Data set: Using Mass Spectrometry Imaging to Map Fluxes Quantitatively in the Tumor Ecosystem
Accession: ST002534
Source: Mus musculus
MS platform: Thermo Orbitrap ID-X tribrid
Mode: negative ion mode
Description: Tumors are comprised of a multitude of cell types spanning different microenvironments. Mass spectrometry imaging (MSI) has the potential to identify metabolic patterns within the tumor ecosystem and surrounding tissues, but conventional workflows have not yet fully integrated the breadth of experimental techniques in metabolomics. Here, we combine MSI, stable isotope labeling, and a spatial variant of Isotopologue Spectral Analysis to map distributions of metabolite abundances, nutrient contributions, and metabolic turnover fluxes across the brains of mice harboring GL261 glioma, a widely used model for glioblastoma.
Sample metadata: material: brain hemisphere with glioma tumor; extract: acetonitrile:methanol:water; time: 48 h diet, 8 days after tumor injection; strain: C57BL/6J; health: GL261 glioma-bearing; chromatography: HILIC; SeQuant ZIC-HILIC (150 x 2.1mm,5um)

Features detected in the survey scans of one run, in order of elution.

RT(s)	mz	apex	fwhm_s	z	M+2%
290	145.050	2.1e3	10	-	-
290	384.966	1.8e3	10	-	-
292	87.009	1.5e4	23	-	-
292	168.024	9.5e3	6	-	-
292	96.985	4.4e3	15	-	-
292	161.057	4.0e3	10	-	-
292	234.932	2.6e3	32	-	-
292	233.078	2.5e3	8	-	-
292	400.953	1.9e3	12	-	-
292	89.941	1.6e3	36	-	-
294	151.061	1.2e4	6	-	-
294	125.900	8.5e3	38	-	-
294	92.022	6.7e3	13	-	-
294	340.986	5.8e3	12	-	-
294	149.045	4.9e3	13	-	-
294	124.015	4.8e3	12	-	-
294	377.058	4.6e3	12	-	-
294	102.020	2.4e3	32	-	-
294	266.946	1.4e3	10	-	-
295	359.048	8.6e3	12	-	-
295	230.017	6.6e3	12	-	-
295	155.947	6.1e3	34	-	-
295	189.003	6.0e3	12	-	-
295	173.495	5.3e3	32	-	-
295	128.072	4.5e3	12	-	-
295	168.018	4.1e3	12	-	-
295	148.033	2.9e3	59	-	-
295	185.013	2.9e3	13	-	-
295	290.037	2.5e3	10	-	-
295	143.108	2.4e3	33	-	-
295	333.012	2.0e3	13	-	-
297	151.061	1.9e4	8	-	-
297	139.984	7.0e3	8	-	-
297	174.017	6.9e3	8	-	-
297	175.025	6.6e3	13	-	-
297	105.936	6.5e3	21	-	-
297	80.975	2.8e3	55	-	-
297	87.045	2.7e3	21	-	-
299	145.051	4.1e3	10	-	-
299	173.082	3.4e3	19	-	-
299	338.895	1.7e3	34	-	-
301	91.021	2.4e4	27	1	18
301	116.070	1.3e4	10	-	-
301	114.055	9.6e3	8	-	-
301	474.843	6.1e3	40	-	-
301	784.153	6.0e3	11	1	-
301	95.979	5.2e3	13	-	-
301	370.869	3.5e3	13	-	-
301	255.229	3.0e3	17	-	-
301	234.923	2.2e3	31	-	-
301	366.035	2.0e3	29	-	-
301	235.950	1.8e3	19	-	-
301	202.083	1.7e3	11	-	-
301	232.921	1.6e3	11	-	-
301	294.888	1.4e3	38	-	-
303	139.984	2.1e4	9	-	-
303	179.056	2.0e4	13	-	-
303	194.940	1.1e4	38	-	-
303	173.957	9.1e3	11	-	-
303	784.145	7.6e3	11	1	-
303	414.876	4.8e3	55	1	-
303	176.929	4.7e3	36	-	-
303	258.921	3.9e3	50	-	-
303	396.865	3.9e3	55	-	-
303	360.071	3.6e3	9	-	-
303	391.571	3.5e3	11	-	-
303	134.973	3.3e3	27	-	-
303	99.020	3.3e3	23	-	-
303	337.898	2.8e3	57	-	-
303	305.045	2.3e3	25	-	-
303	288.021	2.3e3	8	-	-
303	161.045	2.0e3	25	-	-
303	141.980	1.9e3	9	-	-
303	436.859	1.9e3	19	-	-
303	236.929	1.6e3	36	-	-
303	332.884	1.6e3	29	-	-
303	209.027	1.5e3	17	-	-
303	413.880	1.5e3	38	-	-
303	137.035	1.5e3	72	-	-
305	78.959	2.8e4	48	-	-
305	130.931	7.4e3	8	-	-
305	88.040	7.0e3	31	-	-
305	105.936	6.8e3	8	-	-
305	100.986	6.5e3	13	-	-
305	134.047	5.6e3	25	-	-
305	632.175	5.1e3	23	1	-
305	121.029	4.3e3	59	-	-
305	167.058	4.2e3	63	-	-
305	245.114	3.4e3	31	-	-
305	209.067	3.3e3	11	-	-
305	101.061	2.6e3	34	-	-
305	93.973	2.0e3	47	-	-
305	298.914	1.4e3	32	-	-
307	96.977	2.2e4	10	-	-
307	175.025	1.7e4	10	-	-
307	174.017	1.7e4	10	-	-
307	78.967	6.2e3	25	-	-
307	131.046	5.8e3	8	-	-
307	240.047	4.1e3	8	-	-
307	496.985	3.4e3	11	-	-
307	79.957	2.2e3	29	-	-
307	232.094	2.1e3	13	-	-
307	160.949	1.9e3	27	-	-
307	122.967	1.8e3	32	-	-
307	152.996	1.6e3	10	-	-
307	426.993	1.5e3	11	-	-
309	196.061	5.1e3	11	-	-
309	191.067	4.1e3	11	-	-
309	91.040	2.6e3	27	-	-
311	267.025	6.7e3	11	-	-
311	130.023	3.7e3	23	-	-
311	419.009	3.7e3	11	-	-
311	144.975	3.5e3	11	-	-
311	168.050	3.1e3	13	-	-
311	496.987	2.7e3	11	-	-
311	171.066	1.7e3	76	-	-
311	110.025	1.6e3	30	-	-
311	119.522	1.6e3	13	-	-
311	273.121	1.5e3	10	-	-
313	194.906	2.7e4	9	-	-
313	232.925	2.5e4	36	-	-
313	292.892	9.0e3	36	-	-
313	99.926	6.9e3	40	-	-
313	117.019	6.6e3	17	-	-
313	199.001	6.5e3	10	-	-
313	96.970	5.6e3	25	-	-
313	174.955	4.9e3	42	-	-
313	90.028	4.6e3	47	-	-
313	71.014	4.0e3	13	-	-
313	178.051	3.9e3	49	-	-
313	159.030	3.7e3	11	-	-
313	233.924	3.7e3	36	1	-
313	304.067	3.4e3	10	-	-
313	236.953	3.4e3	21	-	-
313	377.002	3.0e3	10	-	-
313	145.014	2.7e3	30	-	-
313	166.957	2.3e3	34	-	-
313	87.045	2.3e3	10	-	-
313	390.982	2.2e3	40	-	-
313	358.881	2.0e3	36	-	-
313	237.951	2.0e3	42	-	-
313	276.979	1.9e3	8	-	-
313	116.959	1.8e3	62	-	-
313	299.025	1.7e3	8	-	-
313	293.891	1.7e3	44	-	-
313	203.056	1.7e3	13	-	-
313	195.939	1.5e3	38	-	-
313	387.078	1.5e3	9	-	-
315	116.928	2.6e4	26	-	-
315	128.035	1.4e4	86	-	-
315	168.078	1.0e4	6	-	-
315	155.947	8.8e3	25	1	-
315	310.902	8.3e3	36	1	-
315	156.944	5.6e3	50	-	-
315	78.958	4.7e3	19	-	-
315	364.985	3.8e3	50	-	-
315	474.844	2.8e3	11	-	-
315	382.996	2.7e3	50	-	-
315	93.009	2.4e3	36	-	-
315	142.998	2.2e3	28	-	-
315	134.973	2.2e3	13	-	-
315	142.051	2.0e3	30	-	-
315	94.990	1.8e3	17	-	-
315	369.016	1.7e3	10	-	-
315	159.066	1.7e3	62	-	-
316	96.977	2.1e4	36	-	-
316	195.048	9.5e3	8	-	-
316	313.931	4.6e3	48	-	-
316	254.011	3.9e3	17	-	-
316	113.024	2.4e3	13	-	-
316	442.962	2.4e3	55	-	-
316	361.007	2.1e3	8	-	-
316	174.962	1.5e3	51	-	-
318	171.030	1.2e4	9	-	-
318	321.049	1.0e4	9	-	-
318	125.900	9.6e3	39	-	-
318	181.069	8.6e3	6	-	-
318	176.028	4.5e3	9	-	-
318	73.029	4.2e3	17	-	-
318	107.934	4.2e3	30	-	-
318	99.020	3.6e3	34	-	-
318	210.034	2.0e3	34	-	-
318	296.972	1.8e3	9	-	-
318	334.063	1.8e3	11	-	-
318	127.040	1.6e3	21	-	-
318	82.030	1.6e3	59	-	-
318	143.035	1.6e3	21	-	-
320	157.036	1.3e4	7	-	-
320	187.109	8.6e3	11	-	-
320	242.052	4.4e3	11	-	-
320	93.035	3.6e3	11	-	-
320	141.017	3.6e3	11	-	-
320	211.084	3.4e3	9	-	-
320	92.025	3.1e3	13	-	-
320	237.062	3.0e3	13	-	-
320	143.108	2.7e3	30	-	-
320	103.004	2.0e3	34	-	-
320	283.078	1.9e3	7	-	-
320	255.228	1.6e3	24	-	-
320	327.160	1.6e3	9	-	-
322	354.032	1.2e4	11	-	-
322	163.040	7.1e3	7	-	-
322	83.014	6.4e3	9	-	-
322	180.063	6.3e3	9	-	-
322	262.130	5.8e3	9	-	-
322	502.278	5.0e3	7	-	-
322	116.035	4.6e3	15	-	-
322	185.007	3.7e3	11	-	-
322	383.122	2.8e3	9	-	-
322	363.154	2.6e3	9	-	-
322	391.155	2.5e3	11	-	-
322	390.098	2.4e3	11	-	-
322	515.137	2.1e3	9	-	-
322	544.310	2.0e3	7	-	-
322	225.038	1.6e3	9	-	-
322	304.081	1.6e3	9	-	-
324	202.049	2.5e4	13	-	-
324	206.103	1.6e4	13	-	-
324	73.029	1.3e4	9	-	-
324	119.050	7.8e3	7	-	-
324	94.983	7.6e3	17	-	-
324	146.082	7.6e3	7	-	-
324	94.983	5.5e3	13	-	-
324	173.496	5.3e3	38	-	-
324	330.061	4.2e3	11	-	-
324	76.972	2.4e3	22	-	-
324	318.142	2.4e3	9	-	-
324	87.045	2.2e3	17	-	-
324	94.985	1.9e3	13	-	-
324	348.087	1.7e3	11	-	-
324	133.014	1.5e3	11	-	-
326	222.095	8.6e3	9	-	-
326	220.119	6.0e3	13	-	-
326	75.009	5.1e3	28	-	-
326	347.103	4.8e3	11	-	-
326	146.046	4.5e3	24	-	-
326	290.089	4.0e3	9	-	-
326	160.098	3.9e3	11	-	-
326	116.934	3.4e3	13	-	-
326	123.901	3.3e3	30	-	-
326	159.077	2.6e3	15	-	-
326	99.045	2.5e3	13	-	-
326	178.108	2.4e3	11	-	-
326	91.040	2.1e3	11	-	-
326	211.001	2.0e3	13	-	-
326	339.192	2.0e3	7	-	-
326	469.204	1.8e3	7	-	-
326	341.109	1.7e3	22	-	-
328	87.008	9.9e3	7	-	-
328	158.119	6.3e3	7	-	-
328	101.023	5.1e3	7	-	-
328	78.967	5.0e3	7	-	-
328	99.045	3.5e3	13	-	-
328	378.080	2.3e3	7	-	-
328	218.078	1.8e3	9	-	-
329	83.025	1.1e4	39	-	-
329	132.868	8.4e3	6	-	-
329	155.002	3.3e3	17	-	-
329	506.114	1.5e3	7	-	-
331	123.902	2.8e4	41	-	-
331	130.931	8.5e3	18	-	-
331	114.936	8.3e3	22	-	-
331	107.934	6.6e3	22	-	-
331	484.131	5.3e3	9	-	-
331	212.835	4.7e3	17	-	-
331	127.897	4.0e3	37	-	-
331	194.868	3.6e3	11	-	-
331	80.975	2.6e3	15	-	-
331	196.867	2.6e3	26	-	-
331	203.834	1.8e3	11	-	-
331	114.902	1.8e3	15	-	-
331	175.034	1.5e3	9	-	-
333	105.936	1.3e4	32	-	-
333	102.056	7.9e3	41	-	-
333	358.046	6.3e3	9	-	-
333	71.014	6.2e3	21	-	-
333	351.047	6.1e3	11	-	-
333	234.992	5.9e3	17	-	-
333	214.833	4.5e3	13	-	-
333	294.029	3.9e3	17	-	-
333	470.061	3.9e3	13	-	-
333	91.030	2.4e3	19	-	-
333	437.019	1.9e3	7	-	-
333	571.051	1.8e3	11	-	-
333	114.056	1.7e3	25	-	-
335	197.007	1.4e4	15	-	-
335	372.031	1.3e4	11	-	-
335	253.002	1.1e4	11	-	-
335	350.049	1.1e4	11	-	-
335	125.900	1.0e4	24	-	-
335	365.089	9.8e3	11	1	-
335	356.976	8.9e3	19	1	9
335	173.494	7.6e3	9	-	-
335	88.040	6.6e3	15	-	-
335	134.865	6.4e3	11	-	-
335	113.024	4.2e3	32	-	-
335	389.013	3.8e3	11	-	-
335	174.014	3.7e3	26	-	-
335	393.013	3.2e3	13	-	-
335	234.923	2.8e3	17	-	-
335	112.988	2.8e3	15	-	-
335	102.020	2.5e3	18	-	-
335	257.007	2.2e3	9	-	-
335	355.979	1.9e3	19	-	-
335	240.997	1.7e3	9	-	-
335	110.025	1.6e3	46	-	-
335	365.035	1.6e3	15	-	-
337	367.052	2.4e4	17	1	-
337	126.905	2.1e4	45	-	-
337	132.868	1.4e4	9	-	-
337	385.062	1.4e4	17	1	-
337	102.056	1.3e4	9	-	-
337	156.946	7.4e3	47	-	-
337	157.123	7.1e3	15	-	-
337	278.999	6.0e3	13	-	-
337	78.967	5.7e3	7	-	-
337	117.019	5.0e3	21	-	-
337	87.003	3.5e3	15	-	-
337	136.863	3.4e3	13	-	-
337	386.113	3.3e3	11	-	-
337	364.094	3.3e3	9	-	-
337	434.953	3.0e3	17	-	-
337	171.139	2.7e3	15	-	-
337	379.086	2.6e3	13	-	-
337	173.045	2.2e3	17	-	-
337	162.982	2.1e3	74	-	-
337	163.061	1.6e3	15	-	-
337	219.051	1.5e3	15	-	-
339	195.051	1.2e4	7	-	-
339	134.047	5.1e3	19	-	-
339	203.054	4.6e3	11	-	-
339	175.016	3.4e3	15	-	-
339	99.926	2.7e3	15	-	-
339	238.017	2.5e3	15	-	-
340	104.043	8.5e3	11	-	-
340	194.939	4.1e3	8	-	-
340	429.127	3.5e3	9	-	-
340	253.093	3.0e3	11	-	-
340	274.950	3.0e3	13	-	-
340	352.961	2.6e3	13	-	-
342	288.120	2.1e4	11	1	-
342	174.956	8.2e3	8	-	-
342	330.979	3.7e3	13	-	-
342	237.062	2.5e3	17	-	-
342	134.866	2.2e3	8	-	-
342	363.023	2.2e3	11	-	-
342	310.103	1.8e3	9	-	-
342	193.014	1.4e3	10	-	-
344	173.957	9.5e3	8	1	-
344	159.030	9.5e3	8	1	-
344	263.071	8.1e3	10	-	-
344	157.014	7.8e3	8	-	-
344	156.944	6.4e3	15	-	-
344	92.022	6.1e3	23	-	-
344	196.061	4.7e3	13	-	-
344	130.087	4.4e3	56	-	-
344	572.081	3.7e3	11	-	-
344	236.005	2.8e3	17	-	-
344	234.932	2.3e3	8	-	-
344	244.068	2.3e3	13	-	-
344	162.982	2.2e3	15	-	-
346	75.962	1.6e4	24	-	-
346	131.035	1.4e4	8	-	-
346	83.025	8.6e3	13	-	-
346	276.932	6.4e3	15	-	-
346	99.009	5.2e3	17	-	-
346	78.967	4.4e3	10	-	-
346	155.002	3.2e3	17	-	-
346	96.970	3.0e3	17	-	-
346	122.968	3.0e3	10	-	-
346	111.020	2.6e3	28	-	-
346	201.040	1.5e3	13	-	-
346	152.980	1.5e3	13	-	-
348	232.925	2.4e4	13	-	-
348	194.940	1.3e4	10	-	-
348	155.947	9.7e3	12	1	-
348	306.076	4.8e3	19	-	-
348	117.929	4.7e3	10	-	-
348	132.030	3.9e3	15	-	-
348	233.924	3.9e3	12	-	-
348	166.957	3.6e3	13	-	-
348	148.040	3.3e3	39	-	-
348	474.843	3.1e3	13	-	-
348	134.973	2.8e3	12	-	-
348	192.911	2.4e3	15	-	-
348	293.891	2.0e3	13	-	-
348	97.041	1.9e3	84	-	-
348	104.035	1.9e3	10	-	-
348	188.939	1.9e3	10	-	-
348	272.063	1.9e3	10	-	-
348	236.929	1.5e3	10	-	-
348	209.067	1.5e3	13	-	-
348	275.935	1.5e3	12	-	-
348	178.963	1.5e3	10	-	-
350	93.001	2.7e4	95	-	-
350	126.905	2.1e4	37	-	-
350	112.052	2.1e4	88	1	-
350	99.926	1.3e4	15	-	-
350	336.898	9.6e3	13	1	-
350	292.892	9.2e3	12	-	-
